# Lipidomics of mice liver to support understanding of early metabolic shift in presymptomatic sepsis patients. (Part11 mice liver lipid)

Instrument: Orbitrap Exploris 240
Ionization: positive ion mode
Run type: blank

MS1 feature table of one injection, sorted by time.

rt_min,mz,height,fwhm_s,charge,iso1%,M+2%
13.50,776.575,1.0e5,10,-,-,-
13.50,759.900,8.7e4,27,-,-,-
13.50,769.564,8.6e4,7,-,-,-
13.50,1430.806,6.8e4,3,-,-,-
13.52,1148.451,1.8e5,5,-,-,-
13.52,979.228,1.8e5,4,-,-,-
13.52,940.699,1.8e5,5,-,-,-
13.52,1159.856,1.4e5,5,-,-,-
13.52,1171.266,1.3e5,3,-,-,-
13.52,553.460,1.2e5,10,-,-,-
13.52,690.501,1.1e5,4,-,-,-
13.52,1159.455,1.0e5,3,-,-,-
13.52,222.112,9.8e4,46,-,-,-
13.52,333.300,8.6e4,24,-,-,-
13.52,1445.316,8.1e4,3,-,-,-
13.53,1183.475,1.9e5,3,-,-,-
13.53,1148.252,1.8e5,4,-,-,-
13.53,1171.466,1.7e5,3,-,-,-
13.53,1182.875,1.7e5,3,-,-,-
13.53,1194.886,1.6e5,3,-,-,-
13.53,1183.074,1.5e5,3,-,-,-
13.53,988.733,1.5e5,3,-,-,-
13.53,746.558,1.4e5,4,-,-,-
13.53,979.062,1.4e5,3,3,108,-
13.53,858.498,1.3e5,5,-,-,-
13.53,988.901,1.2e5,3,-,-,-
13.53,989.069,1.2e5,3,-,-,-
13.53,774.567,1.1e5,7,-,-,-
13.53,842.059,1.1e5,3,-,-,-
13.53,453.344,7.9e4,12,-,-,-
13.54,1194.683,1.4e5,3,-,-,-
13.54,724.419,1.4e5,5,-,-,-
13.54,1183.274,1.4e5,3,-,-,-
13.54,1206.094,1.3e5,3,-,-,-
13.54,1008.083,1.1e5,3,3,138,-
13.54,718.531,1.0e5,11,-,-,-
13.54,850.064,9.1e4,3,-,-,-
13.54,768.073,7.5e4,4,-,-,-
13.54,520.436,6.7e4,19,-,-,-
13.54,555.177,6.5e4,16,-,-,-
13.55,475.415,1.5e5,12,-,-,-
13.55,866.645,1.4e5,3,-,-,-
13.55,1017.755,1.3e5,3,-,-,-
13.55,486.867,1.1e5,18,-,-,-
13.55,875.081,1.1e5,4,-,-,-
13.55,1229.308,9.6e4,3,-,-,-
13.55,1206.294,9.0e4,5,-,-,-
13.55,760.695,8.1e4,3,-,-,-
13.55,712.608,7.8e4,5,-,-,-
13.55,817.943,7.4e4,26,-,-,-
13.56,746.310,1.8e5,4,-,-,-
13.56,1217.900,1.6e5,3,-,-,-
13.56,966.316,1.6e5,3,1,92,74
13.56,1037.269,1.5e5,2,-,-,-
13.56,1027.596,1.3e5,5,-,-,-
13.56,665.498,1.1e5,13,-,-,-
13.56,790.586,1.0e5,18,-,-,-
13.56,1218.101,1.0e5,3,-,-,-
13.56,687.202,7.1e4,45,-,-,-
13.56,898.667,6.3e4,9,-,-,-
13.56,636.980,6.2e4,7,-,-,-
13.57,811.607,1.3e5,7,-,-,-
13.57,983.258,1.1e5,3,1,90,-
13.57,1072.301,8.2e4,32,-,-,-
13.57,339.345,8.1e4,11,-,-,-
13.57,538.539,7.8e4,12,-,-,-
13.57,615.411,6.7e4,13,-,-,-
13.57,1035.826,5.3e4,6,-,-,-
13.58,891.662,1.3e5,7,-,-,-
13.58,1037.437,1.0e5,5,-,-,-
13.58,662.498,9.0e4,16,-,-,-
13.58,776.473,7.3e4,18,-,-,-
13.58,993.815,6.9e4,10,-,-,-
13.58,1046.945,5.8e4,3,-,-,-
13.58,436.399,4.8e4,12,-,-,-
13.59,1174.350,8.4e4,3,-,-,-
13.59,925.270,6.2e4,5,-,-,-
13.59,659.481,5.0e4,4,-,-,-
13.60,1202.388,1.2e5,3,1,101,108
13.60,334.915,8.6e4,63,-,-,-
13.60,926.687,8.5e4,22,-,-,-
13.60,876.532,7.2e4,10,-,-,-
13.60,950.727,6.8e4,7,-,-,-
13.60,573.359,6.6e4,26,-,-,-
13.60,626.660,6.3e4,8,-,-,-
13.60,1190.353,6.1e4,5,-,-,-
13.60,653.407,6.1e4,7,-,-,-
13.60,498.452,5.7e4,16,-,-,-
13.60,535.335,5.6e4,5,-,-,-
13.60,363.311,5.1e4,9,-,-,-
13.61,937.270,1.1e5,3,-,-,-
13.61,936.268,9.7e4,4,-,-,-
13.61,798.594,9.1e4,27,-,-,-
13.61,294.867,6.3e4,35,-,-,-
13.61,869.648,6.0e4,12,-,-,-
13.61,238.099,5.8e4,82,-,-,-
13.63,447.345,1.4e5,28,-,-,-
13.63,482.856,6.3e4,22,-,-,-
13.63,1020.698,6.2e4,78,-,-,-
13.63,703.215,5.9e4,15,-,-,-
13.63,734.525,5.5e4,5,-,-,-
13.64,591.496,1.6e5,10,1,40,-
13.64,815.285,9.3e4,3,-,-,-
13.64,779.246,7.4e4,12,-,-,-
13.64,251.047,6.4e4,76,-,-,-
13.64,688.520,6.2e4,10,-,-,-
13.64,1194.816,6.1e4,5,-,-,-
13.64,304.175,4.9e4,13,-,-,-
13.64,784.666,4.7e4,5,-,-,-
13.65,821.603,4.9e4,8,-,-,-
13.66,814.283,9.7e4,5,-,-,-
13.66,848.624,6.2e4,5,-,-,-
13.66,835.616,5.8e4,4,-,-,-
13.67,666.001,9.1e4,22,-,-,-
13.67,984.257,9.0e4,4,-,-,-
13.67,712.608,6.3e4,36,-,-,-
13.67,719.535,5.0e4,8,-,-,-
13.67,463.319,4.6e4,7,-,-,-
13.68,682.485,1.6e5,39,-,-,-
13.68,778.583,1.1e5,15,-,-,-
13.68,982.258,8.0e4,5,1,99,-
13.68,820.499,7.4e4,83,-,-,-
13.68,788.579,7.2e4,13,-,-,-
13.68,687.506,6.7e4,5,-,-,-
13.68,927.690,6.3e4,7,-,-,-
13.68,736.628,5.5e4,5,-,-,-
13.68,1074.307,5.3e4,11,-,-,-
13.68,865.529,4.7e4,7,-,-,-
13.69,920.558,6.2e4,12,-,-,-
13.69,663.166,5.9e4,15,-,-,-
13.69,801.587,5.5e4,7,-,-,-
13.69,476.839,5.4e4,10,-,-,-
13.70,936.749,1.4e5,38,-,-,-
13.70,640.588,8.8e4,26,-,-,-
13.70,624.138,6.3e4,10,-,-,-
13.70,612.374,6.1e4,30,-,-,-
13.70,996.605,5.6e4,28,-,-,-
13.71,875.985,8.0e4,14,-,-,-
13.71,636.981,5.5e4,13,-,-,-
13.71,798.924,5.2e4,3,-,-,-
13.71,1195.821,4.8e4,6,-,-,-
13.71,686.555,4.6e4,5,-,-,-
13.71,1216.748,4.6e4,9,-,-,-
13.72,832.505,6.9e4,68,-,-,-
13.72,521.829,6.4e4,16,-,-,-
13.72,711.523,5.6e4,5,-,-,-
13.72,942.707,5.4e4,10,-,-,-
13.72,266.927,5.0e4,18,-,-,-
13.72,469.296,5.0e4,12,-,-,-
13.73,698.593,8.4e4,26,1,71,-
13.73,703.545,6.5e4,38,-,-,-
13.75,520.486,9.3e4,35,1,47,-
13.75,403.353,5.7e4,8,-,-,-
13.75,894.662,5.6e4,14,-,-,-
13.76,728.603,5.8e4,12,-,-,-
13.76,744.260,5.0e4,14,-,-,-
13.77,225.132,5.6e4,26,-,-,-
13.77,615.454,4.8e4,5,-,-,-
13.78,745.548,1.2e5,11,-,-,-
13.78,522.597,7.7e4,24,-,-,-
13.78,604.790,7.3e4,4,-,-,-
13.78,718.531,5.9e4,8,-,-,-
13.78,742.619,5.5e4,20,-,-,-
13.78,734.526,5.4e4,5,-,-,-
13.78,643.528,5.4e4,9,-,-,-
13.78,638.571,5.0e4,5,-,-,-
13.78,1042.770,5.0e4,5,-,-,-
13.78,485.388,4.7e4,13,-,-,-
13.79,611.185,1.3e5,47,-,-,-
13.79,777.234,7.6e4,7,-,-,-
13.79,856.637,7.5e4,5,-,-,-
13.79,797.928,6.4e4,38,-,-,-
13.79,993.816,5.6e4,15,-,-,-
13.79,754.658,4.7e4,6,-,-,-
13.80,937.753,9.0e4,36,-,-,-
13.80,772.567,6.9e4,9,-,-,-
13.80,705.519,6.3e4,11,-,-,-
13.80,608.386,5.1e4,20,-,-,-
13.80,876.639,5.0e4,12,-,-,-
13.80,627.235,4.6e4,5,-,-,-
13.81,725.534,7.5e4,31,-,-,-
13.81,784.668,7.1e4,6,-,-,-
13.81,653.407,4.6e4,5,-,-,-
13.81,328.176,4.6e4,10,-,-,-
13.82,927.728,9.0e4,8,-,-,-
13.82,753.563,7.3e4,6,-,-,-
13.82,554.855,6.3e4,20,-,-,-
13.82,757.638,6.0e4,9,-,-,-
13.82,745.260,5.6e4,6,-,-,-
13.82,499.816,4.7e4,5,-,-,-
13.83,628.380,8.8e4,17,-,-,-
13.83,696.650,8.5e4,50,-,-,-
13.83,656.582,6.6e4,19,-,-,-
13.83,649.480,6.2e4,16,-,-,-
13.83,955.705,6.1e4,12,-,-,-
13.83,894.999,5.9e4,16,-,-,-
13.83,587.869,5.3e4,7,-,-,-
13.83,584.358,4.9e4,9,-,-,-
13.83,855.970,4.6e4,9,-,-,-
13.84,685.204,1.8e5,59,-,-,-
